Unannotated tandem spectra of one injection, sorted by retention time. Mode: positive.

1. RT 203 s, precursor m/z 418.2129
180.117 (112), 234.129 (103), 247.094 (89), 249.112 (95), 264.061 (109), 294.139 (999), 295.113 (92), 295.147 (222), 346.267 (112), 377.141 (100), 387.019 (115), 400.823 (121), 408.457 (100), 418.217 (881)

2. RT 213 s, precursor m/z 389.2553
169.093 (999), 185.134 (563), 285.990 (490), 299.717 (545), 322.118 (600), 325.874 (872), 334.080 (509), 355.262 (963), 359.409 (545), 360.749 (509), 366.943 (545), 369.081 (581), 372.108 (490), 387.182 (527)

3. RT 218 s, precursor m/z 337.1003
124.081 (138), 125.088 (241), 179.040 (116), 230.053 (112), 235.085 (168), 246.133 (125), 276.863 (121), 277.029 (164), 279.048 (151), 292.087 (129), 309.071 (245), 310.962 (129), 324.142 (999), 332.298 (121)

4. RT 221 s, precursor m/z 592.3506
164.078 (34), 211.125 (56), 343.168 (999), 344.170 (228), 466.238 (50), 467.244 (43)

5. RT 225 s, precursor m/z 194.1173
95.091 (317), 103.062 (476), 108.921 (317), 134.984 (333), 135.051 (999), 144.032 (412), 150.974 (365), 151.086 (745), 160.998 (380), 165.112 (650), 169.022 (444), 170.964 (365), 175.079 (365), 191.087 (539)

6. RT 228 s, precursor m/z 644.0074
227.119 (126), 272.211 (113), 286.033 (106), 337.104 (106), 340.167 (106), 371.216 (120), 379.651 (113), 438.767 (116), 497.949 (106), 520.391 (116), 596.024 (113), 601.144 (110), 641.005 (129), 644.009 (999)

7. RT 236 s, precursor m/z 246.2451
88.082 (34), 132.930 (34), 140.921 (29), 141.001 (45), 163.979 (29), 173.020 (29), 211.014 (36), 221.189 (74), 227.222 (40), 228.236 (128), 237.031 (115), 241.999 (47), 246.247 (999)

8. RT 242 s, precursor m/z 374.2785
120.097 (81), 159.125 (172), 173.133 (87), 177.134 (128), 181.128 (124), 195.143 (161), 213.168 (188), 215.185 (141), 257.928 (95), 260.174 (89), 337.256 (97), 355.265 (999), 356.268 (178), 374.281 (223)

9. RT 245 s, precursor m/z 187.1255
123.092 (86), 145.103 (99), 147.026 (86), 156.043 (95), 159.980 (143), 163.120 (70), 163.955 (73), 164.011 (73), 164.031 (70), 174.970 (121), 175.996 (99), 181.016 (102), 181.041 (99), 187.125 (999)

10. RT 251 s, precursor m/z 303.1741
81.041 (276), 166.091 (577), 175.103 (276), 187.123 (353), 202.128 (284), 215.120 (456), 216.125 (284), 228.129 (353), 229.138 (250), 243.155 (999), 244.156 (801), 266.216 (310), 274.138 (293), 284.100 (379)

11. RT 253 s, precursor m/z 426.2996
86.099 (83), 127.101 (86), 193.007 (80), 266.946 (80), 314.167 (86), 322.983 (151), 342.828 (114), 356.650 (80), 373.168 (83), 378.435 (92), 387.448 (89), 418.909 (83), 421.014 (86), 426.303 (999)

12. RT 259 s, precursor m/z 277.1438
134.947 (59), 163.004 (127), 171.008 (102), 174.903 (56), 195.070 (62), 199.036 (68), 199.157 (130), 201.012 (59), 206.015 (68), 210.977 (99), 248.921 (65), 252.106 (59), 277.146 (999)

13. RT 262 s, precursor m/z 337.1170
126.140 (771), 129.038 (856), 155.086 (999), 191.939 (742), 203.011 (999), 210.977 (800), 234.084 (742), 236.056 (971), 236.970 (657), 256.152 (657), 293.092 (914), 317.671 (942), 317.989 (742), 332.231 (771)

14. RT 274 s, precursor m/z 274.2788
88.081 (56), 185.895 (44), 192.050 (95), 220.032 (52), 230.053 (87), 231.159 (54), 243.088 (54), 245.143 (75), 245.190 (46), 250.167 (54), 252.061 (81), 256.268 (116), 258.934 (62), 274.275 (999)

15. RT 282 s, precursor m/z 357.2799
81.077 (867), 93.073 (602), 95.093 (720), 123.053 (881), 133.112 (587), 145.105 (661), 163.154 (455), 221.159 (661), 233.155 (602), 248.172 (455), 261.188 (999), 275.204 (646), 329.167 (646), 331.135 (735)

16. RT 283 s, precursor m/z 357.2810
95.053 (76), 149.133 (87), 151.106 (84), 175.153 (148), 207.139 (137), 215.141 (79), 221.173 (148), 228.897 (116), 229.185 (84), 243.207 (79), 257.226 (92), 326.133 (87), 336.073 (84), 357.284 (999)

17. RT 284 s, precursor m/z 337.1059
79.062 (96), 135.106 (73), 197.117 (82), 240.068 (93), 256.915 (85), 265.140 (82), 287.112 (85), 289.274 (71), 298.910 (71), 303.148 (90), 306.032 (85), 307.876 (90), 331.213 (161), 337.108 (999)

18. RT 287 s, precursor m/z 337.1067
141.018 (103), 150.102 (79), 156.090 (199), 159.122 (82), 198.024 (89), 225.032 (103), 230.884 (79), 249.996 (151), 279.134 (110), 296.923 (137), 310.936 (106), 335.220 (144), 335.298 (134), 337.106 (999)

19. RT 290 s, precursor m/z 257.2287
101.988 (93), 127.828 (103), 129.071 (87), 132.972 (116), 135.123 (126), 147.120 (87), 164.017 (106), 175.028 (97), 187.154 (139), 198.989 (110), 233.133 (206), 235.101 (110), 241.283 (106), 257.227 (999)

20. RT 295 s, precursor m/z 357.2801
91.062 (56), 131.084 (57), 133.108 (166), 135.120 (108), 147.122 (106), 161.137 (86), 181.129 (60), 201.169 (158), 235.176 (83), 243.219 (56), 267.171 (52), 339.265 (127), 340.270 (56), 357.283 (999)

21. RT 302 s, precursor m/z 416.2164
119.092 (999), 120.095 (109), 135.086 (119)

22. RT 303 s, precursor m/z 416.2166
107.092 (38), 119.091 (999), 120.094 (100), 135.086 (120)

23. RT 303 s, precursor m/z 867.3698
437.197 (103), 438.193 (52), 453.088 (36), 453.168 (999), 454.172 (267), 455.168 (91)

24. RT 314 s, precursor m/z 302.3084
124.084 (60), 208.913 (75), 218.141 (117), 240.278 (63), 251.979 (90), 257.052 (138), 267.177 (54), 278.910 (75), 280.072 (78), 280.801 (96), 284.300 (212), 288.681 (75), 290.694 (93), 302.309 (999)

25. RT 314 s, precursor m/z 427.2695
142.032 (91), 216.069 (58), 232.930 (72), 274.134 (60), 285.245 (999), 286.247 (260), 343.972 (95), 355.985 (62), 388.219 (62), 391.441 (105), 407.057 (72), 408.248 (177), 409.252 (60), 427.275 (76)

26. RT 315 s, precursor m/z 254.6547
93.074 (230), 161.079 (192), 170.083 (408), 171.091 (172), 178.099 (189), 197.109 (165), 198.113 (331), 203.064 (138), 209.105 (138), 225.135 (921), 234.102 (199), 234.140 (999), 235.098 (145), 243.144 (263)

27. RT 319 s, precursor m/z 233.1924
117.071 (109), 147.094 (86), 154.937 (96), 162.009 (96), 168.949 (61), 177.134 (80), 200.879 (141), 211.136 (96), 218.156 (221), 221.126 (106), 228.961 (61), 229.936 (61), 230.003 (93), 233.193 (999)

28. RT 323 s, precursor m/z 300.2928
106.952 (63), 125.105 (66), 211.214 (55), 239.054 (58), 252.263 (77), 254.295 (58), 255.151 (100), 264.272 (82), 271.181 (76), 274.986 (55), 282.281 (999), 283.288 (300), 284.297 (64), 297.109 (85)

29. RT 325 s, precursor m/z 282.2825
97.069 (63), 97.107 (69), 109.109 (129), 114.077 (80), 167.949 (66), 177.012 (61), 211.210 (88), 233.967 (77), 246.229 (66), 249.157 (61), 252.274 (99), 261.897 (91), 272.038 (74), 282.281 (999)

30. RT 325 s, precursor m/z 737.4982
184.076 (60), 282.286 (63), 299.220 (70), 410.232 (53), 459.364 (55), 498.936 (46), 531.766 (58), 595.233 (53), 614.083 (50), 614.382 (61), 689.444 (56), 695.276 (50), 720.646 (46), 737.502 (999)

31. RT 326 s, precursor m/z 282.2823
112.134 (145), 129.096 (148), 136.937 (113), 165.078 (101), 168.084 (91), 179.069 (135), 198.100 (82), 218.206 (113), 225.995 (126), 237.159 (113), 240.908 (95), 252.271 (129), 263.198 (101), 282.282 (999)

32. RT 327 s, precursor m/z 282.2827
88.049 (106), 97.102 (77), 133.107 (63), 154.946 (51), 156.036 (43), 182.898 (48), 189.107 (82), 217.974 (58), 238.937 (65), 252.274 (50), 253.268 (46), 256.172 (51), 264.275 (82), 282.279 (999)

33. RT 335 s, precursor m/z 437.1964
268.265 (82), 299.261 (999), 300.261 (51), 353.073 (30), 422.266 (169), 435.199 (38), 437.197 (171)

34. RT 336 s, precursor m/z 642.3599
170.005 (126), 214.107 (157), 232.122 (487), 254.207 (126), 313.277 (823), 314.278 (204), 539.278 (142), 557.283 (305), 593.311 (182), 598.299 (142), 616.314 (222), 617.329 (166), 624.351 (253), 642.366 (999)

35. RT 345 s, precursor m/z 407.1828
123.089 (88), 137.077 (65), 183.013 (71), 249.127 (78), 258.138 (68), 289.126 (75), 291.239 (68), 318.869 (65), 321.208 (68), 321.711 (94), 338.208 (68), 367.438 (97), 384.064 (68), 407.182 (999)

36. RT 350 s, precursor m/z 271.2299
85.109 (198), 86.111 (83), 95.090 (98), 97.107 (86), 107.096 (89), 113.102 (579), 141.127 (115), 142.136 (130), 161.137 (89), 225.216 (121), 235.206 (284), 249.145 (100), 253.216 (192), 271.232 (999)

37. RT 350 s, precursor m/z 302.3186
81.081 (40), 95.092 (151), 184.213 (34), 254.288 (182), 266.288 (156), 267.270 (41), 267.290 (55), 268.139 (34), 283.840 (38), 284.256 (45), 284.297 (999), 285.264 (36), 285.300 (250), 286.305 (102)

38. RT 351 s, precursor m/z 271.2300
85.110 (209), 97.107 (176), 107.091 (76), 111.121 (92), 113.102 (391), 125.139 (105), 137.137 (142), 207.212 (73), 217.200 (117), 225.227 (187), 226.231 (73), 235.209 (217), 253.218 (257), 271.230 (999)

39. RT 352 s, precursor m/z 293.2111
126.050 (56), 173.028 (126), 190.967 (116), 208.103 (56), 213.174 (58), 245.016 (61), 252.122 (63), 258.097 (83), 259.216 (66), 262.962 (61), 271.165 (99), 275.199 (61), 277.225 (63), 293.212 (999)

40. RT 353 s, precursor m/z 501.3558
124.126 (78), 126.101 (75), 181.169 (83), 239.016 (115), 251.020 (78), 273.120 (85), 328.332 (85), 412.250 (80), 444.337 (73), 477.497 (83), 498.266 (175), 499.263 (188), 499.372 (118), 501.352 (999)

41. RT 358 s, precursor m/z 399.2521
119.092 (180), 134.929 (98), 135.013 (98), 172.124 (104), 199.079 (552), 299.164 (999), 301.183 (95), 337.078 (111), 337.200 (183), 341.189 (98), 347.065 (114), 355.216 (189), 397.296 (281), 399.257 (500)

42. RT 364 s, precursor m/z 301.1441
84.053 (90), 95.068 (64), 124.090 (84), 125.142 (70), 165.174 (70), 190.964 (67), 217.046 (78), 240.245 (115), 241.283 (70), 245.077 (123), 247.254 (64), 282.320 (207), 285.286 (64), 301.146 (999)

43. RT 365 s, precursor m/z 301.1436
75.051 (51), 97.112 (28), 134.903 (27), 179.984 (35), 193.080 (29), 228.992 (28), 245.080 (36), 276.124 (36), 282.282 (102), 282.315 (115), 287.694 (29), 297.068 (27), 297.191 (29), 301.145 (999)

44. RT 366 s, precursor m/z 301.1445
75.051 (28), 81.071 (37), 83.090 (29), 111.125 (51), 131.933 (28), 149.138 (40), 172.951 (29), 201.117 (37), 212.921 (36), 241.766 (39), 282.318 (189), 283.332 (32), 284.289 (40), 301.145 (999)

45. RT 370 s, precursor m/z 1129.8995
95.097 (31), 177.136 (35), 235.173 (41), 249.187 (46), 323.281 (34), 341.285 (72), 359.294 (999), 360.298 (162), 377.306 (31), 735.598 (58), 736.593 (34), 753.602 (200), 754.607 (186), 755.608 (34)

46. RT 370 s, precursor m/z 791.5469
184.078 (132), 267.215 (69), 395.277 (70), 397.246 (107), 398.251 (134), 415.255 (589), 416.255 (144), 433.267 (672), 434.270 (125), 451.275 (999), 452.277 (179), 454.223 (84), 470.297 (137), 791.548 (805)

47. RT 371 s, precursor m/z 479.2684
156.024 (83), 247.241 (136), 275.157 (93), 308.269 (78), 308.298 (95), 339.289 (999), 340.296 (76), 349.244 (81), 419.265 (133), 444.058 (76), 451.274 (95), 462.299 (274), 463.306 (78), 476.281 (250)

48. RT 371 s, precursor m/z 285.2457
95.093 (157), 97.111 (180), 109.108 (106), 127.117 (245), 223.050 (94), 239.247 (106), 249.144 (91), 250.226 (120), 267.238 (191), 268.245 (134), 268.302 (511), 275.154 (123), 276.153 (151), 285.244 (999)

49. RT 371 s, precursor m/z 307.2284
152.988 (57), 191.011 (83), 200.006 (60), 204.126 (83), 213.997 (86), 237.183 (64), 268.787 (57), 305.208 (60), 305.248 (146), 305.308 (118), 307.227 (999)

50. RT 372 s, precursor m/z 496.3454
86.102 (294), 104.113 (228), 125.006 (272), 155.928 (143), 184.077 (999), 225.223 (125), 313.290 (176), 369.118 (121), 369.158 (118), 433.263 (290), 469.136 (173), 478.329 (176), 488.678 (114), 494.322 (132)

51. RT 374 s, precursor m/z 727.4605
184.078 (84), 300.026 (69), 405.006 (63), 436.184 (55), 442.054 (57), 449.263 (82), 461.304 (55), 575.792 (59), 600.697 (61), 641.350 (108), 668.392 (67), 699.020 (63), 724.069 (72), 727.464 (999)

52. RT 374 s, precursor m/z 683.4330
210.991 (52), 225.075 (48), 245.088 (46), 266.280 (52), 337.106 (57), 339.223 (50), 481.214 (50), 495.185 (56), 539.532 (50), 626.334 (48), 630.178 (50), 652.239 (46), 681.407 (56), 683.439 (999)

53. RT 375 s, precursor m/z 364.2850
110.981 (34), 153.029 (36), 228.973 (40), 275.155 (95), 283.181 (32), 303.161 (33), 305.149 (37), 323.296 (37), 330.055 (38), 332.057 (40), 345.295 (37), 352.246 (30), 361.308 (47), 364.286 (999)

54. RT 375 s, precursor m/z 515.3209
95.091 (49), 104.114 (48), 124.013 (42), 137.022 (49), 137.140 (48), 243.208 (43), 417.302 (51), 424.205 (49), 441.023 (52), 446.691 (59), 453.318 (49), 468.197 (46), 472.239 (45), 515.320 (999)

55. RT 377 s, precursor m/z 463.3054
109.000 (29), 140.074 (26), 190.961 (22), 239.088 (27), 279.290 (22), 292.302 (119), 293.309 (31), 310.307 (41), 314.938 (23), 377.200 (28), 377.238 (21), 419.149 (25), 446.304 (29), 463.305 (999)

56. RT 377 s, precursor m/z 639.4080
149.916 (60), 226.073 (51), 299.031 (59), 339.221 (76), 359.220 (55), 375.188 (67), 391.191 (75), 401.223 (55), 438.363 (55), 508.258 (53), 516.372 (53), 587.151 (57), 605.076 (57), 639.411 (999)

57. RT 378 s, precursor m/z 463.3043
115.085 (16), 173.026 (20), 181.156 (17), 251.082 (15), 261.237 (14), 292.303 (111), 296.298 (20), 310.312 (56), 372.745 (14), 419.205 (16), 421.195 (26), 433.151 (15), 461.247 (16), 463.305 (999)

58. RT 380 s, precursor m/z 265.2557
81.077 (72), 83.093 (88), 95.092 (120), 97.071 (56), 97.108 (69), 109.107 (84), 121.106 (66), 123.122 (54), 135.122 (135), 149.137 (97), 163.154 (65), 247.245 (423), 248.250 (59), 265.256 (999)

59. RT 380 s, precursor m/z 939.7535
321.212 (87), 339.223 (362), 340.226 (70), 345.240 (116), 357.233 (396), 358.236 (74), 375.243 (173), 376.249 (36), 639.488 (999), 640.491 (387), 641.492 (95)

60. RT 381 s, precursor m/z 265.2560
81.078 (62), 83.093 (98), 93.076 (52), 95.093 (122), 97.108 (103), 107.093 (53), 109.107 (157), 121.105 (105), 123.123 (71), 135.122 (119), 149.137 (102), 247.246 (341), 248.247 (72), 265.256 (999)

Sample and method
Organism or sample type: Homo sapiens
Instrument: impact
Study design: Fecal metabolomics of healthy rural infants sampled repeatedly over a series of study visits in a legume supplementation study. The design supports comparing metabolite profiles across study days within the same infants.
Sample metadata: extract: ethanol-water (9:1); material: feces; time: day 2; method: C18 reverse phase, ESI positive, Maxis Impact HD; clinical group: healthy
Project: Malawi Legume Study
Keywords: Stool, metabolomics
Accession: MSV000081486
